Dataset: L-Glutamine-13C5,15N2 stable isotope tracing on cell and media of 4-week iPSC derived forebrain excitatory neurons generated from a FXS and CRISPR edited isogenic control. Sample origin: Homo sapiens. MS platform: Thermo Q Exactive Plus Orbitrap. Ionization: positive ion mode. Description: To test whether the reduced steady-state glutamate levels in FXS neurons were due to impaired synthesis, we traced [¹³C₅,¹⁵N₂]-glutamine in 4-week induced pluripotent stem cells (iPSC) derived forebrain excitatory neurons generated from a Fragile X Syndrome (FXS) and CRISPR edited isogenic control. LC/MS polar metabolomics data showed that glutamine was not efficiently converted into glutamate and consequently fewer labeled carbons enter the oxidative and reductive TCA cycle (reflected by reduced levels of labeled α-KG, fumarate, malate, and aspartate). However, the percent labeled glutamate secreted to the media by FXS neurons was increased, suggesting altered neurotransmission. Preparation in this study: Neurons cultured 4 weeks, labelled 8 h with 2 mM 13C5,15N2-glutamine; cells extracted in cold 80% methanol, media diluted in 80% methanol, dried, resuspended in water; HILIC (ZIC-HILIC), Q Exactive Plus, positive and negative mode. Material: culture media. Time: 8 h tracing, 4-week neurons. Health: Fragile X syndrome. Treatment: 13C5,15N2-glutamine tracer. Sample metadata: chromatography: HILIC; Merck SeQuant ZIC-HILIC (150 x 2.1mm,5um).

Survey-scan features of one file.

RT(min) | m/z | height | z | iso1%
2.42 | 179.107 | 1.5e6 | - | -
2.42 | 300.202 | 1.4e6 | - | -
2.42 | 156.138 | 1.4e6 | - | -
2.42 | 163.112 | 1.4e6 | - | -
2.42 | 285.133 | 1.3e6 | - | -
2.42 | 174.113 | 1.2e6 | - | -
2.44 | 400.101 | 8.6e6 | 1 | 15
2.44 | 195.123 | 5.9e6 | 1 | 9
2.44 | 98.072 | 5.0e6 | - | -
2.44 | 73.077 | 3.4e6 | - | -
2.44 | 171.113 | 3.2e6 | - | -
2.44 | 101.071 | 3.1e6 | - | -
2.44 | 86.061 | 1.0e6 | - | -
2.44 | 369.351 | 1.0e6 | 1 | 31
2.49 | 330.191 | 1.7e6 | 1 | 18
2.49 | 307.115 | 1.2e6 | 1 | 14
2.52 | 116.071 | 2.8e6 | - | -
2.61 | 114.092 | 4.1e6 | 1 | 8
2.61 | 171.149 | 2.7e6 | - | -
2.61 | 360.362 | 2.6e6 | 1 | 30
2.83 | 88.076 | 3.9e6 | - | -
2.85 | 332.331 | 5.9e6 | 1 | 23
2.85 | 151.096 | 2.1e6 | 1 | 7
2.88 | 79.022 | 7.7e6 | - | -
2.88 | 178.123 | 1.8e6 | - | -
2.90 | 86.097 | 4.6e6 | 1 | 6
2.90 | 123.055 | 2.5e6 | - | -
2.92 | 88.076 | 4.3e6 | - | -
2.92 | 104.107 | 4.0e6 | - | -
3.02 | 79.022 | 3.0e7 | - | -
3.04 | 81.018 | 1.3e6 | - | -
3.14 | 79.022 | 3.4e7 | 1 | 3
3.19 | 79.022 | 4.0e7 | 1 | 2
3.19 | 120.048 | 1.3e6 | 1 | 5
3.19 | 131.118 | 1.2e6 | 1 | 7
3.26 | 123.055 | 9.0e6 | - | -
3.28 | 131.118 | 1.1e6 | - | -
3.31 | 202.180 | 5.2e6 | 1 | 12
3.31 | 86.097 | 4.3e6 | - | -
3.31 | 167.093 | 3.8e6 | 1 | 7
3.35 | 100.112 | 1.0e6 | - | -
3.38 | 246.170 | 3.9e6 | 1 | 13
3.40 | 130.159 | 1.9e6 | - | -
3.55 | 116.071 | 2.1e6 | - | -
3.57 | 88.076 | 4.3e6 | - | -
3.62 | 150.055 | 4.2e6 | - | -
3.62 | 113.108 | 1.6e6 | - | -
3.67 | 271.075 | 2.9e6 | 1 | 12
3.79 | 168.066 | 7.9e6 | 1 | 8
3.79 | 150.055 | 7.6e6 | 1 | 9
3.79 | 86.097 | 3.7e6 | - | -
3.81 | 88.076 | 4.7e6 | - | -
3.81 | 116.071 | 2.0e6 | - | -
3.81 | 130.159 | 1.8e6 | - | -
3.81 | 100.112 | 9.9e5 | - | -
3.83 | 72.081 | 1.6e6 | - | -
3.88 | 130.159 | 1.8e6 | - | -
3.91 | 232.154 | 6.4e6 | 1 | 13
3.91 | 74.097 | 5.0e6 | - | -
3.91 | 171.149 | 4.3e6 | - | -
3.93 | 104.107 | 5.0e6 | 1 | 6
3.93 | 86.097 | 3.6e6 | - | -
4.00 | 116.071 | 1.9e6 | - | -
4.03 | 113.108 | 1.8e6 | - | -
4.10 | 268.104 | 1.4e6 | 1 | 12
4.12 | 98.072 | 8.1e6 | 1 | 5
4.12 | 101.071 | 4.5e6 | - | -
4.12 | 112.087 | 3.9e6 | - | -
4.12 | 110.072 | 2.9e6 | - | -
4.12 | 97.076 | 2.7e6 | 1 | 5
4.12 | 140.082 | 2.4e6 | - | -
4.12 | 83.061 | 2.2e6 | - | -
4.12 | 117.066 | 1.9e6 | - | -
4.12 | 102.067 | 1.7e6 | - | -
4.12 | 126.066 | 1.6e6 | - | -
4.12 | 124.087 | 1.6e6 | - | -
4.12 | 122.071 | 1.5e6 | - | -
4.12 | 137.082 | 1.4e6 | - | -
4.12 | 75.056 | 1.4e6 | - | -
4.12 | 113.071 | 1.4e6 | - | -
4.12 | 99.056 | 1.3e6 | - | -
4.12 | 118.087 | 1.2e6 | 1 | 7
4.12 | 154.097 | 1.2e6 | - | -
4.12 | 136.087 | 1.1e6 | - | -
4.12 | 155.093 | 1.1e6 | - | -
4.12 | 128.082 | 1.1e6 | - | -
4.12 | 120.102 | 1.1e6 | - | -
4.12 | 156.077 | 1.0e6 | - | -
4.12 | 87.056 | 1.0e6 | - | -
4.12 | 141.077 | 1.0e6 | - | -
4.12 | 100.051 | 1.0e6 | - | -
4.15 | 116.071 | 1.9e6 | - | -
4.17 | 150.113 | 4.7e6 | 1 | 6
4.34 | 116.071 | 1.9e6 | - | -
4.34 | 74.061 | 1.0e6 | - | -
4.36 | 134.118 | 3.8e6 | 1 | 7
4.36 | 130.159 | 1.8e6 | - | -
4.39 | 220.118 | 7.5e7 | 1 | 10
4.39 | 136.062 | 2.1e6 | 1 | 8
4.41 | 72.081 | 1.6e6 | - | -
4.43 | 98.072 | 6.5e6 | - | -
4.43 | 101.071 | 4.7e6 | - | -
4.43 | 73.077 | 3.8e6 | - | -
4.43 | 102.067 | 2.8e6 | - | -
4.43 | 112.087 | 2.6e6 | - | -
4.43 | 202.107 | 2.6e6 | 1 | 11
4.43 | 117.066 | 1.8e6 | - | -
4.43 | 75.056 | 1.8e6 | - | -
4.43 | 140.082 | 1.8e6 | - | -
4.43 | 110.072 | 1.8e6 | - | -
4.43 | 97.076 | 1.7e6 | - | -
4.43 | 126.066 | 1.4e6 | - | -
4.43 | 116.082 | 1.1e6 | - | -
4.46 | 305.124 | 6.3e6 | 1 | 14
4.53 | 242.100 | 8.1e6 | - | -
4.53 | 100.113 | 1.1e6 | - | -
4.55 | 130.159 | 2.1e6 | - | -
4.55 | 116.071 | 2.1e6 | - | -
4.55 | 111.092 | 1.2e6 | - | -
4.58 | 114.067 | 2.6e6 | 1 | 5
4.60 | 121.084 | 1.8e6 | - | -
4.67 | 218.139 | 1.0e7 | 1 | 12
4.67 | 345.087 | 2.4e6 | 1 | 20
4.70 | 103.055 | 2.4e6 | - | -
4.72 | 126.101 | 3.0e6 | - | -
4.75 | 234.077 | 1.3e6 | - | -
4.77 | 171.113 | 3.4e6 | 1 | 10
4.77 | 72.081 | 1.8e6 | - | -
4.77 | 104.071 | 1.1e6 | 1 | 8
4.77 | 105.066 | 1.1e6 | - | -
4.79 | 166.086 | 7.9e7 | 1 | 10
4.79 | 120.081 | 5.6e7 | 1 | 9
4.79 | 330.060 | 1.8e7 | 1 | 11
4.79 | 172.106 | 5.3e6 | 1 | 4
4.79 | 126.101 | 3.5e6 | 1 | 2
4.79 | 103.055 | 3.3e6 | 1 | 10
4.79 | 144.081 | 1.9e6 | 1 | 12
4.79 | 118.065 | 1.8e6 | 1 | 8
4.82 | 116.071 | 2.1e6 | - | -
4.82 | 86.061 | 1.1e6 | - | -
4.87 | 74.097 | 6.3e6 | - | -
4.89 | 88.076 | 5.2e6 | - | -
4.89 | 112.051 | 3.6e6 | - | -
4.89 | 139.098 | 1.5e6 | - | -
4.89 | 137.046 | 1.5e6 | 1 | 6
4.91 | 90.092 | 1.0e6 | - | -
4.94 | 121.084 | 1.8e6 | - | -
4.98 | 88.076 | 7.2e6 | 1 | 5
5.01 | 139.098 | 2.9e6 | 1 | 6
5.03 | 132.102 | 1.8e7 | - | -
5.03 | 568.159 | 4.7e6 | 1 | 23
5.06 | 110.072 | 2.7e6 | - | -
5.08 | 104.107 | 4.2e6 | - | -
5.08 | 111.092 | 1.5e6 | 1 | 6
5.08 | 83.061 | 1.3e6 | - | -
5.08 | 97.076 | 1.1e6 | - | -
5.08 | 98.072 | 1.1e6 | - | -
5.08 | 73.077 | 1.1e6 | - | -
5.08 | 112.087 | 1.0e6 | - | -
5.10 | 86.097 | 1.2e7 | - | -
5.10 | 72.081 | 1.6e6 | - | -
5.10 | 124.087 | 1.1e6 | - | -
5.17 | 139.119 | 1.5e6 | - | -
5.20 | 200.176 | 1.8e6 | 1 | 13
5.25 | 74.097 | 5.6e6 | - | -
5.27 | 132.102 | 4.3e7 | - | -
5.27 | 239.118 | 3.6e6 | - | -
5.29 | 239.079 | 1.4e6 | - | -
5.29 | 239.130 | 1.1e6 | - | -
5.32 | 239.118 | 5.1e6 | - | -
5.34 | 110.072 | 5.7e6 | - | -
5.36 | 118.087 | 3.9e6 | - | -
5.39 | 198.087 | 8.2e7 | 1 | 10
5.39 | 204.123 | 3.0e7 | - | -
5.39 | 113.108 | 2.6e6 | - | -
5.39 | 156.077 | 1.9e6 | - | -
5.39 | 152.082 | 1.3e6 | - | -
5.39 | 285.167 | 1.2e6 | - | -
5.39 | 460.215 | 1.2e6 | - | -
5.41 | 239.086 | 1.8e6 | - | -
5.43 | 436.186 | 3.1e6 | 1 | 19
5.46 | 284.164 | 1.2e7 | - | -
5.46 | 205.126 | 2.9e6 | 1 | 22
5.46 | 450.194 | 1.5e6 | - | -
5.46 | 87.100 | 1.5e6 | - | -
5.46 | 92.111 | 1.1e6 | - | -
5.48 | 239.106 | 1.1e9 | - | -
5.48 | 715.303 | 8.7e6 | 1 | 34
5.48 | 240.104 | 5.9e6 | - | -
5.51 | 477.205 | 1.8e8 | 1 | 18
5.51 | 953.402 | 1.8e6 | 1 | 45
5.53 | 241.101 | 4.7e7 | 1 | 9
5.53 | 239.119 | 6.1e6 | 1 | 8
5.53 | 239.090 | 2.9e6 | - | -
5.53 | 239.126 | 1.4e6 | - | -
5.53 | 239.223 | 1.0e6 | - | -
5.55 | 240.109 | 9.0e7 | 1 | 9
5.55 | 132.102 | 4.5e7 | 1 | 7
5.55 | 86.097 | 2.6e7 | - | -
5.55 | 370.200 | 7.5e6 | 1 | 13
